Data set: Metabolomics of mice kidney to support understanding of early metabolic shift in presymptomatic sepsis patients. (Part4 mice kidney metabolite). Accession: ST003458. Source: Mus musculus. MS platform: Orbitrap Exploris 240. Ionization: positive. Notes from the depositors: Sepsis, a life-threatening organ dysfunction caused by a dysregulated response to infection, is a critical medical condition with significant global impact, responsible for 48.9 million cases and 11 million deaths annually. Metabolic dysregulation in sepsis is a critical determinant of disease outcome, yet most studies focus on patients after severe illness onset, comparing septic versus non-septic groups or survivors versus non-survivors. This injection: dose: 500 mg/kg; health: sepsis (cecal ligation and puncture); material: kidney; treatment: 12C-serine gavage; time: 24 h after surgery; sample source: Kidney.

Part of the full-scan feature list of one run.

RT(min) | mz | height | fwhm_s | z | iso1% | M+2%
6.30 | 829.408 | 7.9e5 | 3 | 2 | 120 | -
6.30 | 370.743 | 7.6e5 | 3 | - | - | -
6.30 | 329.219 | 5.5e5 | 3 | - | - | -
6.30 | 215.139 | 5.3e5 | 4 | - | - | -
6.30 | 379.232 | 4.6e5 | 3 | - | - | -
6.30 | 744.356 | 3.8e5 | 3 | - | - | -
6.31 | 520.964 | 2.7e6 | 3 | 3 | 91 | -
6.31 | 527.355 | 2.5e6 | 4 | 1 | 29 | -
6.31 | 481.941 | 2.3e6 | 3 | 3 | 116 | -
6.31 | 606.323 | 2.1e6 | 3 | 2 | 53 | -
6.31 | 430.266 | 2.0e6 | 3 | 2 | 41 | -
6.31 | 492.318 | 1.9e6 | 3 | - | - | -
6.31 | 441.788 | 1.8e6 | 3 | 2 | 47 | -
6.31 | 648.682 | 1.7e6 | 3 | 3 | 105 | -
6.31 | 722.408 | 1.6e6 | 3 | 2 | 80 | -
6.31 | 332.182 | 1.4e6 | 3 | - | - | -
6.31 | 539.302 | 1.4e6 | 3 | 3 | 92 | -
6.31 | 781.444 | 1.1e6 | 3 | - | - | -
6.31 | 797.935 | 8.1e5 | 3 | - | - | -
6.31 | 505.620 | 7.7e5 | 3 | 3 | 83 | -
6.31 | 688.363 | 6.2e5 | 2 | - | - | -
6.31 | 509.297 | 6.0e5 | 4 | - | - | -
6.31 | 505.323 | 5.9e5 | 5 | - | - | -
6.31 | 354.164 | 5.6e5 | 3 | - | - | -
6.31 | 227.175 | 5.4e5 | 4 | - | - | -
6.31 | 731.881 | 5.1e5 | 3 | - | - | -
6.31 | 571.307 | 5.0e5 | 3 | - | - | -
6.31 | 581.001 | 4.6e5 | 3 | 3 | 103 | -
6.31 | 383.190 | 4.3e5 | 3 | - | - | -
6.32 | 213.160 | 2.4e6 | 3 | - | - | -
6.32 | 467.562 | 2.1e6 | 3 | 3 | 88 | -
6.32 | 532.371 | 1.8e6 | 2 | - | - | -
6.32 | 324.189 | 1.7e6 | 3 | - | - | -
6.32 | 687.033 | 1.6e6 | 3 | 3 | 106 | -
6.32 | 700.839 | 1.5e6 | 3 | 2 | 75 | -
6.32 | 743.456 | 1.4e6 | 3 | 3 | 127 | -
6.32 | 330.143 | 1.2e6 | 3 | - | - | -
6.32 | 554.312 | 1.0e6 | 3 | 3 | 78 | -
6.32 | 132.102 | 9.1e5 | 4 | - | - | -
6.32 | 185.165 | 7.1e5 | 3 | - | - | -
6.32 | 269.126 | 6.8e5 | 3 | - | - | -
6.32 | 232.168 | 6.1e5 | 3 | - | - | -
6.32 | 624.015 | 5.2e5 | 3 | 3 | 114 | -
6.32 | 642.315 | 5.2e5 | 4 | - | - | -
6.32 | 610.849 | 4.5e5 | 3 | - | - | -
6.32 | 345.213 | 4.2e5 | 5 | - | - | -
6.32 | 535.322 | 3.6e5 | 3 | - | - | -
6.32 | 727.063 | 3.6e5 | 3 | - | - | -
6.33 | 500.356 | 2.3e6 | 5 | 1 | 27 | -
6.33 | 660.115 | 1.6e6 | 3 | - | - | -
6.33 | 460.313 | 1.4e6 | 3 | - | - | -
6.33 | 264.181 | 1.3e6 | 3 | - | - | -
6.33 | 878.815 | 1.3e6 | 3 | 3 | 160 | -
6.33 | 497.297 | 1.3e6 | 3 | - | - | -
6.33 | 239.137 | 1.0e6 | 4 | - | - | -
6.33 | 673.039 | 1.0e6 | 3 | - | - | -
6.33 | 673.707 | 9.1e5 | 3 | - | - | -
6.33 | 359.265 | 6.5e5 | 3 | - | - | -
6.33 | 538.323 | 6.5e5 | 3 | - | - | -
6.33 | 289.116 | 6.5e5 | 3 | - | - | -
6.33 | 322.174 | 6.3e5 | 7 | - | - | -
6.33 | 546.965 | 6.0e5 | 3 | 3 | 78 | -
6.33 | 596.790 | 5.3e5 | 5 | 2 | 57 | -
6.33 | 390.211 | 4.3e5 | 3 | - | - | -
6.33 | 587.340 | 4.0e5 | 3 | - | - | -
6.34 | 295.165 | 1.9e6 | 3 | - | - | -
6.34 | 444.203 | 1.7e6 | 3 | 2 | 49 | -
6.34 | 381.729 | 1.4e6 | 3 | - | - | -
6.34 | 593.780 | 1.0e6 | 3 | - | - | -
6.34 | 443.883 | 9.3e5 | 3 | - | - | -
6.34 | 488.788 | 8.9e5 | 3 | 2 | 53 | -
6.34 | 606.790 | 7.9e5 | 3 | - | - | -
6.34 | 626.388 | 7.3e5 | 3 | - | - | -
6.34 | 898.631 | 7.1e5 | 3 | - | - | -
6.34 | 353.722 | 7.1e5 | 3 | - | - | -
6.34 | 612.845 | 7.0e5 | 3 | - | - | -
6.34 | 665.322 | 5.6e5 | 3 | 2 | 80 | -
6.34 | 476.272 | 4.6e5 | 3 | - | - | -
6.34 | 397.245 | 3.9e5 | 7 | - | - | -
6.34 | 489.268 | 3.6e5 | 5 | - | - | -
6.35 | 130.159 | 1.7e6 | 3 | - | - | -
6.35 | 557.946 | 1.6e6 | 3 | 3 | 104 | -
6.35 | 292.129 | 1.4e6 | 3 | - | - | -
6.35 | 459.941 | 1.2e6 | 3 | 3 | 87 | -
6.35 | 546.267 | 1.1e6 | 3 | 2 | 63 | -
6.35 | 574.641 | 9.3e5 | 3 | 3 | 61 | -
6.35 | 678.339 | 8.6e5 | 3 | - | - | -
6.35 | 689.408 | 8.2e5 | 3 | - | - | -
6.35 | 689.325 | 8.0e5 | 3 | 1 | 36 | -
6.35 | 421.281 | 6.4e5 | 5 | - | - | -
6.35 | 839.121 | 5.4e5 | 3 | - | - | -
6.35 | 199.144 | 5.3e5 | 3 | - | - | -
6.35 | 839.455 | 4.0e5 | 3 | - | - | -
6.36 | 573.814 | 2.5e6 | 3 | 2 | 58 | -
6.36 | 482.223 | 2.3e6 | 3 | - | - | -
6.36 | 517.270 | 2.2e6 | 3 | 2 | 61 | -
6.36 | 627.340 | 1.7e6 | 2 | - | - | -
6.36 | 627.590 | 1.7e6 | 2 | - | - | -
6.36 | 685.425 | 1.6e6 | 3 | - | - | -
6.36 | 716.967 | 1.5e6 | 3 | 2 | 88 | -
